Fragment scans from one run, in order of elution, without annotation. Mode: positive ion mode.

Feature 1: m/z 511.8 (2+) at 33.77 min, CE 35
- 491.5 1.000
- 511.5 0.104

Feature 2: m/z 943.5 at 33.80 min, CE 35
- 519.5 0.248
- 574.5 0.082
- 603.3 0.089
- 607.1 0.102
- 619.1 0.203
- 637.5 0.097
- 643.8 0.300
- 667.3 0.513
- 681.5 1.000
- 798.2 0.303
- 813.5 0.192
- 901.6 0.465
- 918.3 0.384
- 927.7 0.333

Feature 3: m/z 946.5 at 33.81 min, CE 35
- 406.3 0.425
- 441.3 0.164
- 445.9 0.595
- 502.0 0.219
- 543.4 0.273
- 600.4 0.568
- 619.1 0.137
- 635.8 0.143
- 667.2 0.237
- 668.3 1.000
- 783.6 0.355
- 798.4 0.137
- 800.3 0.491
- 886.7 0.840

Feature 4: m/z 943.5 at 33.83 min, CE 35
- 421.1 0.163
- 475.6 0.198
- 505.3 0.233
- 600.6 0.248
- 601.2 0.150
- 618.1 0.214
- 619.0 0.153
- 667.5 1.000
- 678.2 0.307
- 681.5 0.967
- 797.2 0.167
- 799.4 0.180
- 891.0 0.186
- 909.6 0.243

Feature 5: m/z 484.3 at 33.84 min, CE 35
- 145.0 0.058
- 212.9 0.078
- 231.0 0.799
- 233.1 0.046
- 248.0 0.067
- 249.0 0.825
- 265.0 0.138
- 297.3 0.071
- 317.1 0.055
- 317.8 0.435
- 323.1 0.109
- 341.1 0.229
- 359.1 0.276
- 376.8 1.000

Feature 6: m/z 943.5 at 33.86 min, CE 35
- 427.8 0.103
- 459.2 0.146
- 643.5 0.102
- 667.2 1.000
- 667.9 0.092
- 681.5 0.698
- 689.5 0.206
- 747.9 0.210
- 763.9 0.122
- 799.9 0.202
- 832.8 0.129
- 899.3 0.207
- 904.5 0.119
- 927.6 0.417

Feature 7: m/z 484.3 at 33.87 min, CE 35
- 192.9 0.070
- 212.9 0.058
- 230.5 0.078
- 231.1 0.769
- 248.0 0.126
- 249.1 0.841
- 265.0 0.132
- 297.2 0.069
- 317.4 0.191
- 318.0 0.365
- 323.2 0.126
- 341.1 0.279
- 359.1 0.301
- 376.8 1.000

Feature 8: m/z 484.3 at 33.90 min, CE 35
- 213.1 0.064
- 230.5 0.101
- 231.1 0.779
- 248.9 1.000
- 265.1 0.108
- 267.0 0.055
- 297.3 0.069
- 317.1 0.126
- 318.0 0.440
- 323.1 0.173
- 341.1 0.242
- 359.1 0.257
- 376.2 0.184
- 376.8 0.899

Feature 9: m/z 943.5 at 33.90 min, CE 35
- 405.7 0.176
- 425.4 0.175
- 555.2 0.161
- 599.4 0.117
- 601.5 0.117
- 667.4 1.000
- 681.4 0.875
- 741.4 0.162
- 769.1 0.196
- 774.3 0.113
- 798.1 0.151
- 799.2 0.803
- 927.2 0.266
- 928.1 0.162

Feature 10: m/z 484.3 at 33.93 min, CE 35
- 145.0 0.059
- 213.0 0.074
- 231.0 0.811
- 233.1 0.055
- 248.4 0.159
- 249.0 0.819
- 265.1 0.138
- 267.1 0.059
- 297.2 0.068
- 317.9 0.452
- 323.2 0.115
- 341.2 0.234
- 359.0 0.277
- 376.8 1.000

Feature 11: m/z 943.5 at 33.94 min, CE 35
- 447.1 0.123
- 581.6 0.140
- 601.6 0.188
- 602.8 0.164
- 663.5 0.127
- 667.5 0.739
- 681.4 1.000
- 769.1 0.324
- 783.4 0.147
- 799.2 0.133
- 860.2 0.263
- 887.4 0.121
- 901.7 0.416
- 907.8 0.124

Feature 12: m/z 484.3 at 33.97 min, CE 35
- 231.0 0.982
- 248.5 0.188
- 249.1 1.000
- 264.9 0.146
- 267.0 0.134
- 297.2 0.074
- 317.2 0.171
- 318.0 0.403
- 323.1 0.136
- 341.1 0.241
- 359.0 0.387
- 376.2 0.131
- 376.9 0.885
- 392.6 0.072

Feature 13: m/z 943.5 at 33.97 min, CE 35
- 581.5 0.384
- 599.6 1.000
- 616.8 0.385
- 617.8 0.712
- 672.6 0.439
- 732.3 0.355
- 763.5 0.588
- 771.4 0.421
- 781.7 0.828
- 782.6 0.415
- 801.6 0.402
- 802.5 0.483
- 863.2 0.456
- 900.6 0.518

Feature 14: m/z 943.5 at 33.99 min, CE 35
- 445.3 0.207
- 519.4 0.213
- 551.6 0.181
- 601.4 0.188
- 667.5 0.766
- 681.5 1.000
- 682.4 0.192
- 762.4 0.212
- 768.6 0.200
- 771.9 0.241
- 799.3 0.190
- 859.4 0.248
- 899.0 0.252
- 927.3 0.491

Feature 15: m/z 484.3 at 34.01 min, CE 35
- 145.2 0.082
- 230.9 0.817
- 249.0 1.000
- 264.9 0.111
- 267.0 0.075
- 317.3 0.092
- 317.9 0.275
- 323.0 0.185
- 341.2 0.269
- 359.0 0.577
- 376.1 0.148
- 376.9 0.611
- 465.6 0.075
- 466.3 0.059

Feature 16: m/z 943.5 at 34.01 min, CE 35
- 442.4 0.254
- 574.6 0.249
- 582.4 0.322
- 599.5 0.251
- 604.3 0.302
- 606.3 0.597
- 633.0 0.305
- 681.5 0.518
- 771.2 0.366
- 780.5 0.309
- 781.4 0.272
- 798.2 1.000
- 859.2 0.329
- 909.3 0.256

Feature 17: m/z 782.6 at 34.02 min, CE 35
- 352.3 0.095
- 502.5 0.251
- 520.5 0.521
- 522.3 0.146
- 526.4 0.132
- 527.3 0.116
- 567.9 0.094
- 598.6 0.116
- 701.1 0.136
- 722.3 1.000
- 723.5 0.433
- 738.3 0.171
- 764.6 0.260
- 765.9 0.097

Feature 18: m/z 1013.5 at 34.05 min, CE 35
- 511.1 0.359
- 581.3 0.494
- 687.2 0.585
- 689.3 0.208
- 805.5 0.351
- 850.6 0.183
- 851.4 0.924
- 881.7 0.169
- 892.9 0.122
- 895.3 0.123
- 968.5 0.198
- 969.5 1.000
- 981.2 0.379
- 995.5 0.112

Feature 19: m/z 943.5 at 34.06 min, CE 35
- 350.6 0.382
- 441.5 0.772
- 442.3 1.000
- 458.6 0.428
- 501.2 0.415
- 599.7 0.375
- 617.3 0.599
- 783.6 0.398
- 798.3 0.418
- 800.5 0.352
- 806.7 0.413
- 823.4 0.378
- 868.8 0.604
- 900.3 0.372

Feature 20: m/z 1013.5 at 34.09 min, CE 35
- 330.4 0.514
- 423.2 0.372
- 657.1 0.443
- 757.4 0.414
- 851.7 1.000
- 869.5 0.376
- 928.4 0.546
- 950.3 0.494
- 952.3 0.493
- 960.1 0.473
- 967.7 0.427
- 980.4 0.406
- 994.7 0.538
- 995.6 0.785

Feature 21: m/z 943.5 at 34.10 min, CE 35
- 417.4 0.257
- 441.3 0.224
- 599.4 0.303
- 635.2 0.172
- 653.2 0.198
- 674.1 0.182
- 755.4 0.183
- 797.5 1.000
- 817.5 0.272
- 853.4 0.236
- 874.9 0.225
- 897.2 0.666
- 903.0 0.189
- 925.2 0.682

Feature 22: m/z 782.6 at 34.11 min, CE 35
- 502.6 0.447
- 598.8 0.304
- 599.9 0.187
- 607.9 0.157
- 686.0 0.198
- 697.1 0.197
- 722.4 1.000
- 723.5 0.781
- 725.4 0.170
- 727.3 0.186
- 736.4 0.172
- 738.4 0.306
- 747.3 0.185
- 764.4 0.527

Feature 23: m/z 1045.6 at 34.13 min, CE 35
- 324.7 0.440
- 411.1 0.259
- 447.5 0.225
- 757.4 0.369
- 796.3 0.280
- 815.2 0.235
- 876.6 0.355
- 883.8 0.427
- 961.6 0.322
- 978.6 0.420
- 983.3 1.000
- 1014.4 0.231
- 1027.9 0.514
- 1029.2 0.696

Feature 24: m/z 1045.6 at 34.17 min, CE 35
- 407.3 0.281
- 447.3 0.225
- 708.3 0.240
- 813.8 0.244
- 825.6 0.187
- 849.8 0.323
- 877.9 0.160
- 884.8 0.723
- 900.2 0.344
- 960.0 1.000
- 983.3 0.519
- 1001.6 0.371
- 1026.5 0.197
- 1027.4 0.372

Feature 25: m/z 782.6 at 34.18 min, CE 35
- 502.4 0.543
- 520.4 0.425
- 526.3 0.164
- 577.6 0.114
- 599.8 0.193
- 644.5 0.117
- 684.8 0.117
- 687.2 0.135
- 712.5 0.112
- 722.5 1.000
- 723.5 0.621
- 738.4 0.131
- 763.7 0.142
- 764.8 0.190

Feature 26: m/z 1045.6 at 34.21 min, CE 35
- 452.3 0.346
- 508.7 0.356
- 613.2 0.253
- 719.7 0.095
- 737.6 1.000
- 837.3 0.602
- 893.6 0.306
- 899.5 0.116
- 983.3 0.937
- 990.7 0.807
- 1000.9 0.291
- 1002.6 0.500
- 1027.5 0.125
- 1028.4 0.302

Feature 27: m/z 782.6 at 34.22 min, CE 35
- 502.4 0.452
- 520.5 0.340
- 571.5 0.134
- 584.4 0.157
- 598.8 0.158
- 599.6 0.194
- 696.6 0.144
- 718.9 0.235
- 719.9 0.147
- 722.5 0.849
- 723.4 1.000
- 750.3 0.170
- 764.4 0.339
- 766.3 0.140

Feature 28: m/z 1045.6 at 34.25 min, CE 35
- 375.3 0.216
- 479.4 0.585
- 601.4 0.255
- 617.2 0.181
- 796.2 0.211
- 842.8 0.509
- 878.8 0.192
- 883.5 0.235
- 884.7 0.829
- 914.3 0.181
- 983.7 0.973
- 998.4 0.286
- 1010.2 1.000
- 1019.9 0.233

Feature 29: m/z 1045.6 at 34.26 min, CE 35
- 309.2 0.379
- 573.3 0.344
- 792.4 0.186
- 850.8 0.192
- 855.7 0.156
- 859.9 0.603
- 879.3 0.482
- 885.1 1.000
- 966.0 0.259
- 972.6 0.446
- 983.7 0.184
- 1011.5 0.123
- 1015.8 0.308
- 1029.6 0.700

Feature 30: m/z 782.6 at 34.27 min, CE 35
- 446.4 0.141
- 487.5 0.097
- 501.9 0.207
- 502.6 0.215
- 520.4 0.469
- 585.0 0.116
- 598.6 0.090
- 599.6 0.233
- 620.1 0.171
- 722.4 1.000
- 723.5 0.483
- 736.1 0.109
- 738.4 0.099
- 764.3 0.326

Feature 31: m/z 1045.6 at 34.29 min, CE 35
- 581.4 1.000
- 582.2 0.692
- 675.0 0.384
- 731.4 0.388
- 763.5 0.344
- 768.0 0.569
- 795.0 0.450
- 798.1 0.415
- 876.0 0.482
- 899.4 0.450
- 983.5 0.422
- 995.9 0.456
- 1012.8 0.577
- 1014.1 0.586

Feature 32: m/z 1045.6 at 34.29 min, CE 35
- 390.2 0.222
- 582.2 0.792
- 665.3 0.411
- 696.8 0.425
- 710.6 0.182
- 760.3 0.157
- 778.6 0.294
- 791.6 0.213
- 884.5 0.240
- 894.2 0.231
- 957.6 1.000
- 978.9 0.488
- 983.7 0.542
- 986.2 0.941

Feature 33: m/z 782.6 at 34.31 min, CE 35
- 502.4 0.308
- 520.3 0.305
- 529.4 0.084
- 598.6 0.067
- 599.7 0.072
- 681.0 0.078
- 683.8 0.185
- 721.4 0.074
- 722.5 1.000
- 723.4 0.167
- 738.5 0.110
- 746.6 0.070
- 748.6 0.058
- 764.1 0.191

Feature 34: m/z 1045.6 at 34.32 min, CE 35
- 736.5 0.671
- 758.6 0.276
- 775.6 0.788
- 818.4 0.474
- 856.8 0.254
- 881.6 0.445
- 900.6 0.326
- 915.6 0.646
- 960.2 0.620
- 983.8 0.762
- 986.5 0.539
- 1001.5 0.364
- 1027.6 1.000
- 1028.2 0.589

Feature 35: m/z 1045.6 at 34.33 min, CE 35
- 573.6 0.283
- 738.6 0.367
- 759.5 0.340
- 761.0 0.375
- 795.2 0.259
- 848.4 0.312
- 928.9 1.000
- 949.4 0.655
- 962.8 0.336
- 966.4 0.291
- 1001.3 0.829
- 1015.4 0.545
- 1028.5 0.470
- 1029.4 0.625

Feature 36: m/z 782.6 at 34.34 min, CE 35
- 502.4 0.416
- 520.6 0.279
- 598.6 0.100
- 599.6 0.107
- 672.9 0.113
- 685.0 0.100
- 721.4 0.208
- 722.5 1.000
- 723.6 0.420
- 736.2 0.123
- 747.3 0.095
- 763.1 0.116
- 764.6 0.260
- 769.1 0.170

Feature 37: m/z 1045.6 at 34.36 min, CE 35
- 321.3 0.711
- 564.3 1.000
- 677.6 0.435
- 686.7 0.287
- 763.3 0.409
- 764.9 0.692
- 854.5 0.553
- 899.2 0.287
- 917.6 0.494
- 962.4 0.879
- 984.5 0.728
- 990.4 0.808
- 1010.5 0.444
- 1028.3 0.969

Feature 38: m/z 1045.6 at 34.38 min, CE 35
- 423.6 0.358
- 583.6 0.948
- 703.1 0.297
- 767.2 0.443
- 876.8 0.431
- 890.9 0.975
- 900.0 1.000
- 923.6 0.489
- 948.4 0.425
- 982.5 0.778
- 989.3 0.310
- 990.8 0.700
- 1003.3 0.413
- 1019.2 0.745

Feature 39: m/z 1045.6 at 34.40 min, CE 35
- 336.6 0.216
- 635.3 0.259
- 642.4 0.225
- 652.4 0.132
- 743.9 0.602
- 760.0 0.309
- 851.2 0.449
- 866.6 0.242
- 884.9 0.310
- 989.8 1.000
- 991.7 0.134
- 1028.3 0.409

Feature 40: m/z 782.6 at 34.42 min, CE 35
- 502.5 0.554
- 520.4 0.519
- 546.4 0.172
- 560.2 0.145
- 598.6 0.154
- 599.5 0.180
- 721.9 0.152
- 722.5 1.000
- 723.4 0.706
- 738.9 0.273
- 750.5 0.268
- 755.1 0.283
- 764.0 0.164
- 764.7 0.298

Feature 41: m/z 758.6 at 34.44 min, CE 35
- 584.4 0.115
- 593.3 0.111
- 599.5 1.000
- 600.5 0.452
- 641.2 0.125
- 645.7 0.125
- 671.5 0.135
- 677.5 0.147
- 694.9 0.232
- 711.4 0.200
- 713.5 0.197
- 738.8 0.241
- 739.6 0.177
- 740.3 0.144

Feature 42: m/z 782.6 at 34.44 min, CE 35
- 245.3 0.220
- 454.4 0.159
- 502.4 0.672
- 520.4 0.311
- 558.3 0.193
- 598.5 0.165
- 599.6 0.129
- 624.2 0.135
- 697.2 0.128
- 719.0 0.269
- 722.4 0.884
- 723.4 1.000
- 736.2 0.218
- 764.0 0.309

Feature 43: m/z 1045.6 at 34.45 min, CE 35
- 437.5 0.265
- 538.9 0.258
- 549.5 0.349
- 713.3 0.232
- 818.5 0.333
- 882.4 0.226
- 899.3 1.000
- 907.8 0.810
- 959.7 0.487
- 982.3 0.573
- 1001.6 0.414
- 1008.2 0.692
- 1026.7 0.333
- 1027.8 0.165

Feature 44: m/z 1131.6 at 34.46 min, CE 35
- 680.6 0.562
- 701.0 0.545
- 729.0 0.335
- 862.6 0.652
- 896.7 0.360
- 945.6 0.523
- 958.5 1.000
- 969.7 0.589
- 1015.5 0.337
- 1017.7 0.332
- 1044.8 0.852
- 1085.1 0.544
- 1099.5 0.741
- 1103.4 0.494

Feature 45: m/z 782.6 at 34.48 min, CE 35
- 502.5 0.478
- 520.5 0.215
- 584.8 0.109
- 599.7 0.184
- 621.0 0.080
- 659.3 0.078
- 681.0 0.111
- 697.1 0.057
- 722.3 1.000
- 723.5 0.662
- 735.3 0.159
- 737.7 0.052
- 738.5 0.080
- 764.5 0.229

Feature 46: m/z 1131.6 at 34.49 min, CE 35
- 446.9 1.000
- 700.2 0.546
- 780.8 0.452
- 796.5 0.840
- 820.7 0.330
- 877.9 0.585
- 939.6 0.322
- 947.8 0.866
- 985.5 0.668
- 988.7 0.630
- 1045.8 0.781
- 1071.3 0.295
- 1087.3 0.332
- 1113.4 0.514

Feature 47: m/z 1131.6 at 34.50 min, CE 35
- 596.7 0.096
- 878.0 0.320
- 962.5 0.375
- 968.5 0.131
- 1016.5 0.110
- 1046.2 0.173
- 1047.4 0.116
- 1050.9 0.419
- 1051.9 0.233
- 1078.7 0.112
- 1087.4 0.051
- 1120.5 1.000

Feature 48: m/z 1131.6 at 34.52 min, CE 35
- 546.8 0.517
- 555.8 0.517
- 807.8 0.338
- 850.5 0.283
- 909.7 0.250
- 969.2 0.444
- 975.5 0.641
- 1016.9 0.271
- 1045.7 1.000
- 1083.3 0.799
- 1085.2 0.476
- 1099.8 0.887
- 1104.3 0.679
- 1113.2 0.754

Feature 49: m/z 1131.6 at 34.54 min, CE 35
- 741.1 0.438
- 744.5 0.135
- 828.1 0.958
- 868.9 0.653
- 884.7 0.334
- 969.9 0.188
- 982.7 0.437
- 987.3 1.000
- 988.7 0.115
- 1047.2 0.436
- 1088.7 0.252
- 1111.9 0.539
- 1114.4 0.106

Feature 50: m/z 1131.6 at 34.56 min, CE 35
- 405.4 0.168
- 423.3 0.668
- 511.2 0.197
- 581.4 1.000
- 599.2 0.468
- 655.2 0.641
- 669.2 0.141
- 673.0 0.309
- 718.8 0.134
- 743.2 0.230
- 775.2 0.502
- 831.0 0.258
- 849.0 0.400
- 899.1 0.771

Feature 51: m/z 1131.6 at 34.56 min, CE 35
- 585.0 0.365
- 722.4 0.385
- 739.8 0.588
- 921.6 0.922
- 946.7 0.377
- 952.9 0.195
- 978.4 0.221
- 985.5 0.627
- 994.6 0.147
- 1003.4 0.456
- 1017.4 0.665
- 1044.5 0.273
- 1086.6 0.478
- 1114.4 1.000

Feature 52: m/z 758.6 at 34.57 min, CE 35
- 496.2 0.473
- 502.5 0.450
- 596.3 0.079
- 600.6 1.000
- 601.6 0.166
- 617.7 0.090
- 644.8 0.151
- 667.9 0.078
- 673.0 0.113
- 693.6 0.081
- 714.6 0.159
- 715.6 0.087
- 739.7 0.230
- 740.5 0.341

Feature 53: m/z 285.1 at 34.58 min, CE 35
- 229.1 0.330
- 257.1 1.000

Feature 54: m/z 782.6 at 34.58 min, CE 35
- 502.4 0.536
- 520.5 0.382
- 570.8 0.090
- 574.2 0.079
- 584.5 0.074
- 598.5 0.113
- 599.5 0.214
- 721.6 0.154
- 722.5 1.000
- 723.6 0.327
- 738.4 0.199
- 746.7 0.129
- 750.4 0.146
- 764.4 0.321

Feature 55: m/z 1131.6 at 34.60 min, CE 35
- 405.5 0.168
- 423.4 0.851
- 441.3 0.144
- 581.5 0.925
- 599.1 0.468
- 655.2 0.636
- 669.4 0.150
- 673.2 0.237
- 743.2 0.225
- 774.8 0.151
- 775.4 0.462
- 831.1 0.202
- 849.2 0.375
- 899.1 1.000

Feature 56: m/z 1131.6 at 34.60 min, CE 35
- 497.6 0.225
- 765.5 0.377
- 869.1 0.312
- 891.6 0.198
- 901.2 0.161
- 952.3 0.495
- 1000.6 0.303
- 1010.6 0.267
- 1044.5 0.248
- 1047.5 0.137
- 1056.6 0.062
- 1069.3 0.176
- 1102.6 1.000
- 1112.0 0.149

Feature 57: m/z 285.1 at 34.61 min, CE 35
- 229.1 0.352
- 257.2 1.000

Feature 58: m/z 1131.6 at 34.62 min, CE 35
- 517.3 0.331
- 736.6 0.128
- 777.3 0.531
- 779.5 0.214
- 914.0 0.462
- 961.2 0.735
- 1000.4 1.000
- 1002.0 0.876
- 1087.1 0.833
- 1091.7 0.667
- 1115.3 0.319

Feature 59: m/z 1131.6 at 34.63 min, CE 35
- 405.6 0.195
- 423.3 0.781
- 511.3 0.188
- 581.4 1.000
- 599.1 0.562
- 655.3 0.598
- 669.3 0.198
- 673.1 0.311
- 743.2 0.229
- 775.2 0.519
- 831.2 0.198
- 848.9 0.395
- 898.6 0.208
- 899.2 0.841

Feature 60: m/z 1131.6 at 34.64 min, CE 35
- 648.1 1.000
- 865.3 0.784
- 952.5 0.346
- 985.9 0.837

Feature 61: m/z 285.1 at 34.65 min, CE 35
- 229.1 0.323
- 257.1 1.000

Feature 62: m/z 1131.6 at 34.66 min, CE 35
- 469.2 0.305
- 704.5 0.583
- 733.8 0.385
- 767.4 0.609
- 877.8 1.000
- 917.3 0.798
- 996.9 0.445
- 1070.2 0.599
- 1114.8 0.228
- 1115.8 0.733

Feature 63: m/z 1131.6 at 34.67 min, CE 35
- 405.4 0.229
- 423.3 0.806
- 511.2 0.219
- 581.3 1.000
- 598.7 0.199
- 599.4 0.361
- 655.3 0.656
- 669.2 0.243
- 673.1 0.275
- 719.0 0.173
- 743.2 0.158
- 775.2 0.551
- 849.2 0.329
- 899.1 0.817

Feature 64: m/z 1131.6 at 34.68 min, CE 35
- 704.7 0.447
- 711.0 0.319
- 818.9 1.000
- 845.8 0.666
- 852.4 0.258
- 901.3 0.468
- 969.6 0.375
- 971.8 0.255
- 985.1 0.638
- 1016.9 0.815
- 1030.9 0.323
- 1047.6 0.523
- 1068.5 0.416
- 1113.6 0.621

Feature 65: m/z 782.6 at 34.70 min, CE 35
- 502.5 0.556
- 520.5 0.130
- 598.7 0.218
- 599.5 0.083
- 642.2 0.130
- 671.0 0.094
- 684.7 0.133
- 721.5 0.174
- 722.5 1.000
- 723.5 0.399
- 731.1 0.092
- 738.6 0.088
- 739.4 0.100
- 763.9 0.191

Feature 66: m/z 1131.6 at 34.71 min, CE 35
- 405.4 0.218
- 423.5 0.745
- 511.4 0.181
- 581.4 1.000
- 599.3 0.457
- 655.3 0.576
- 669.4 0.149
- 673.1 0.243
- 718.9 0.263
- 743.2 0.137
- 775.3 0.546
- 831.0 0.225
- 849.1 0.283
- 899.1 0.892

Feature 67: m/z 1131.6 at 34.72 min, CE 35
- 429.0 0.064
- 551.4 0.648
- 697.1 0.224
- 823.7 0.329
- 968.1 0.391
- 981.1 1.000
- 1031.0 0.154
- 1065.1 0.204
- 1070.0 0.692
- 1073.6 0.343
- 1083.8 0.421
- 1088.0 0.334
- 1097.4 0.608
- 1114.7 0.792

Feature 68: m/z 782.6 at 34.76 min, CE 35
- 427.2 0.103
- 502.5 0.684
- 508.4 0.074
- 520.4 0.189
- 534.8 0.143
- 597.7 0.112
- 598.6 0.119
- 599.5 0.079
- 721.7 0.130
- 722.4 1.000
- 723.5 0.704
- 736.7 0.095
- 738.7 0.125
- 764.5 0.122

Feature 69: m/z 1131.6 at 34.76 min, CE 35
- 625.4 0.138
- 736.2 0.736
- 831.4 0.272
- 855.1 0.398
- 872.9 0.238
- 896.2 1.000
- 960.5 0.263
- 962.4 0.236
- 983.2 0.199
- 989.5 0.465
- 1046.3 0.473
- 1099.7 0.463
- 1112.5 0.149
- 1114.0 0.251

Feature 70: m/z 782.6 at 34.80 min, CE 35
- 502.5 0.445
- 520.4 0.419
- 540.5 0.127
- 598.6 0.114
- 599.5 0.160
- 670.6 0.121
- 696.0 0.219
- 696.7 0.148
- 721.7 0.390
- 722.4 1.000
- 723.5 0.779
- 725.5 0.155
- 737.0 0.122
- 764.5 0.290

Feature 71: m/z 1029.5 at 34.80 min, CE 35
- 414.5 0.137
- 423.4 0.145
- 481.2 0.153
- 676.4 0.100
- 827.9 0.200
- 856.0 0.169
- 856.9 0.148
- 866.9 0.265
- 869.5 0.171
- 943.4 0.262
- 948.3 1.000
- 967.8 0.151
- 987.6 0.123
- 1010.6 0.157

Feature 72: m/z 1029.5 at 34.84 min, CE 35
- 295.6 0.365
- 471.6 0.305
- 566.4 0.638
- 788.9 0.327
- 874.5 0.310
- 937.5 0.365
- 944.6 1.000
- 948.6 0.520
- 950.6 0.448
- 979.2 0.417
- 989.0 0.452
- 999.5 0.521
- 1003.1 0.573
- 1010.6 0.414

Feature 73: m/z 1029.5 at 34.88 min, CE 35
- 777.4 0.120
- 914.4 0.132
- 940.8 0.169
- 944.5 1.000
- 948.4 0.667
- 950.6 0.570
- 951.7 0.504
- 965.5 0.143
- 969.2 0.100
- 982.1 0.184
- 983.1 0.252
- 983.8 0.122
- 1010.8 0.264
- 1011.7 0.189

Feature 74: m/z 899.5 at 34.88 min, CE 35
- 405.4 0.156
- 423.3 0.742
- 511.4 0.275
- 563.2 0.032
- 581.4 1.000
- 599.3 0.365
- 669.2 0.204
- 686.8 0.031
- 719.4 0.036
- 757.3 0.032
- 840.5 0.034
- 881.7 0.031
- 890.4 0.035

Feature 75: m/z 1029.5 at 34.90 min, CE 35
- 391.2 0.276
- 602.5 0.388
- 700.6 0.416
- 756.1 0.303
- 803.4 0.483
- 867.4 0.438
- 868.5 0.291
- 926.8 0.559
- 944.9 0.699
- 945.6 1.000
- 951.7 0.511
- 984.4 0.795
- 989.0 0.391
- 1011.8 0.452

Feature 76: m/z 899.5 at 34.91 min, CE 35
- 365.5 0.031
- 405.4 0.165
- 421.4 0.039
- 423.3 0.892
- 441.3 0.042
- 493.4 0.066
- 511.3 0.340
- 581.3 1.000
- 599.2 0.462
- 669.3 0.296
- 718.9 0.164
- 736.6 0.038

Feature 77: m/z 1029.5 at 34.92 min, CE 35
- 627.6 0.126
- 693.4 0.110
- 779.2 0.099
- 788.5 0.103
- 789.2 0.100
- 792.6 0.111
- 835.7 0.368
- 837.5 0.116
- 929.4 0.184
- 944.5 1.000
- 950.7 0.321
- 951.6 0.245
- 983.4 0.098
- 1010.1 0.106

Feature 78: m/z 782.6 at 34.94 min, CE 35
- 439.4 0.181
- 457.3 0.334
- 502.6 0.361
- 520.5 0.408
- 598.4 0.215
- 599.6 0.177
- 701.4 0.278
- 718.8 0.532
- 721.7 0.215
- 722.6 1.000
- 723.6 0.220
- 736.2 0.173
- 746.7 0.155
- 747.4 0.768

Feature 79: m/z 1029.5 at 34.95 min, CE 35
- 405.5 0.073
- 409.0 0.065
- 423.6 0.274
- 441.3 0.363
- 581.4 0.142
- 599.4 0.680
- 616.4 0.076
- 617.0 0.359
- 673.2 1.000
- 691.0 0.202
- 797.1 0.513
- 849.1 0.285
- 853.0 0.065
- 867.2 0.204

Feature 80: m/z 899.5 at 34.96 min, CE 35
- 405.5 0.271
- 423.4 1.000
- 441.4 0.084
- 493.5 0.053
- 502.5 0.044
- 510.9 0.167
- 511.6 0.177
- 581.4 0.986
- 599.3 0.395
- 618.5 0.035
- 669.4 0.204
- 701.5 0.034
- 718.9 0.125
- 881.4 0.040

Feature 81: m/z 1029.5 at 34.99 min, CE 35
- 405.4 0.080
- 423.4 0.373
- 441.3 0.428
- 581.4 0.143
- 599.3 0.720
- 617.1 0.409
- 655.3 0.091
- 673.3 1.000
- 690.9 0.177
- 797.1 0.628
- 848.6 0.073
- 849.3 0.193
- 853.2 0.068
- 867.0 0.194

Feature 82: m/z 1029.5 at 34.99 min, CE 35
- 456.3 0.342
- 737.4 0.376
- 750.3 0.502
- 790.6 0.273
- 868.9 0.648
- 885.8 0.388
- 945.6 1.000
- 951.7 0.670
- 952.6 0.857
- 967.6 0.346
- 968.6 0.198
- 983.1 0.253
- 984.5 0.640
- 1012.3 0.361

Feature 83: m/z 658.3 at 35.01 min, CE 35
- 276.0 0.072
- 277.2 0.041
- 285.3 0.062
- 327.2 0.041
- 345.2 0.151
- 376.9 0.048
- 429.1 0.188
- 447.1 1.000
- 464.5 0.283
- 465.2 0.982
- 517.5 0.111
- 533.2 0.116
- 570.1 0.161
- 640.4 0.614

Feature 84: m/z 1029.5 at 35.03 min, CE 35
- 405.5 0.071
- 423.4 0.349
- 441.3 0.375
- 581.5 0.152
- 599.3 0.711
- 617.1 0.432
- 635.1 0.079
- 673.3 1.000
- 691.0 0.151
- 796.6 0.081
- 797.2 0.526
- 849.2 0.199
- 853.1 0.078
- 867.2 0.232

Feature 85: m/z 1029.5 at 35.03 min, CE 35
- 679.5 1.000
- 743.3 0.941
- 745.4 0.257
- 746.8 0.254
- 831.2 0.839
- 849.9 0.318
- 857.5 0.776
- 885.5 0.346
- 907.4 0.731
- 925.6 0.361
- 943.9 0.318
- 945.1 0.586
- 951.8 0.688
- 1012.7 0.670

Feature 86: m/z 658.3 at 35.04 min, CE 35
- 275.9 0.063
- 277.1 0.047
- 285.3 0.061
- 327.2 0.047
- 345.2 0.129
- 377.1 0.045
- 429.1 0.214
- 447.2 0.892
- 464.5 0.139
- 465.1 1.000
- 517.5 0.096
- 533.3 0.102
- 570.2 0.176
- 640.4 0.469

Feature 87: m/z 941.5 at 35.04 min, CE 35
- 379.3 0.203
- 497.3 1.000
- 498.3 0.210
- 571.5 0.322
- 647.1 0.190
- 778.5 0.192
- 801.6 0.219
- 856.6 0.246
- 879.5 0.183
- 894.5 0.173
- 895.4 0.476
- 896.9 0.219
- 923.1 0.442
- 923.8 0.211

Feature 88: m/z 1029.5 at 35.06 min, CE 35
- 405.4 0.090
- 423.3 0.432
- 441.3 0.452
- 581.4 0.162
- 599.3 0.806
- 616.6 0.135
- 617.2 0.352
- 655.3 0.089
- 673.3 1.000
- 691.0 0.173
- 797.1 0.721
- 849.2 0.177
- 853.2 0.097
- 867.1 0.222

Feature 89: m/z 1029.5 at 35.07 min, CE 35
- 482.0 0.184
- 617.4 0.399
- 618.6 0.167
- 620.1 0.226
- 823.5 0.183
- 849.6 0.516
- 885.9 1.000
- 903.4 0.240
- 910.0 0.206
- 915.4 0.190
- 945.9 0.264
- 950.9 0.717
- 968.0 0.267
- 1011.0 0.285

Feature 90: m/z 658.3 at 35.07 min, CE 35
- 276.0 0.043
- 277.1 0.043
- 285.3 0.054
- 309.1 0.035
- 325.2 0.034
- 345.2 0.107
- 411.1 0.034
- 429.2 0.199
- 447.2 0.839
- 465.0 1.000
- 517.5 0.090
- 533.2 0.088
- 570.1 0.127
- 640.5 0.616

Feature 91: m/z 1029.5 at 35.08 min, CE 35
- 618.9 0.312
- 706.6 0.358
- 745.6 0.282
- 778.4 0.338
- 789.6 0.277
- 869.3 0.437
- 886.7 0.282
- 926.4 0.525
- 947.1 0.619
- 951.2 0.457
- 952.7 0.482
- 967.6 0.360
- 987.8 1.000
- 1012.6 0.383

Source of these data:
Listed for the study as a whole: Medicago truncatula, blank sample
Instrument: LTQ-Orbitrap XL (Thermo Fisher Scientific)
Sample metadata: organism: Medicago truncatula; treatment: Unlabeled; cultivar: Jemalong A17; tissue: shoot
Title: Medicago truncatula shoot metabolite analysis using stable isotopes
